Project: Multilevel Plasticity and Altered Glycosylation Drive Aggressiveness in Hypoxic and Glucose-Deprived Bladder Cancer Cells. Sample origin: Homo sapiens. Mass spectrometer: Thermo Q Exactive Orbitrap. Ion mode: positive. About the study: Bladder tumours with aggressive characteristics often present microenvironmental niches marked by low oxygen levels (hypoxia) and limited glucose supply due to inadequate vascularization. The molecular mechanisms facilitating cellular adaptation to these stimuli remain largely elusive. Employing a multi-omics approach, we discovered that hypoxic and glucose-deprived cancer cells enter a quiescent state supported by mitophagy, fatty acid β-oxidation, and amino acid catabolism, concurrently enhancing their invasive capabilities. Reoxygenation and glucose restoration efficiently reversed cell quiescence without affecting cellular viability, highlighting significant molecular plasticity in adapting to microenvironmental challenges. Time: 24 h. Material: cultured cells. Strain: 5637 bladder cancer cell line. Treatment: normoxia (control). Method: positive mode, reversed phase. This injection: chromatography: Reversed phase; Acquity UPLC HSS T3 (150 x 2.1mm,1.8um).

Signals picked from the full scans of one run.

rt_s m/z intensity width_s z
350 125.0381 5.5e5 382 -
351 109.0228 6.5e5 15 -
352 110.5221 8.9e5 16 -
352 184.0029 6.2e5 352 -
355 89.5074 4.2e6 21 -
359 300.2895 5.6e5 10 1
363 84.0814 5.2e6 64 -
363 229.1046 6.3e5 10 1
363 121.0287 4.1e5 14 -
363 190.0499 3.6e5 10 -
363 323.0210 3.6e5 9 -
364 149.0234 2.2e7 13 1
364 177.0547 9.2e6 10 1
364 245.0784 3.3e6 10 1
364 223.0965 3.0e6 10 1
364 89.0089 1.0e6 351 -
364 172.0519 6.5e5 10 2
364 261.0523 6.0e5 10 -
364 180.0381 5.8e5 9 2
364 91.0281 3.8e5 137 -
364 307.0487 3.7e5 10 -
365 151.0353 2.0e6 387 -
366 109.0228 6.9e5 9 -
373 167.0128 7.1e6 339 -
373 89.5074 3.6e6 12 -
373 123.0406 3.5e6 380 -
373 181.9882 2.5e6 372 -
373 153.9933 2.3e6 358 -
373 97.9919 2.3e6 342 -
373 109.0228 7.2e5 28 -
373 164.0669 3.9e5 304 -
376 317.1358 7.7e5 10 1
376 277.1433 7.2e5 10 1
378 327.0079 1.5e6 11 1
378 331.0019 4.6e5 11 -
379 214.1260 7.1e5 9 1
381 124.0414 4.7e5 378 -
383 112.9788 5.9e5 345 -
387 89.5074 3.3e6 13 -
387 102.5360 8.2e5 306 -
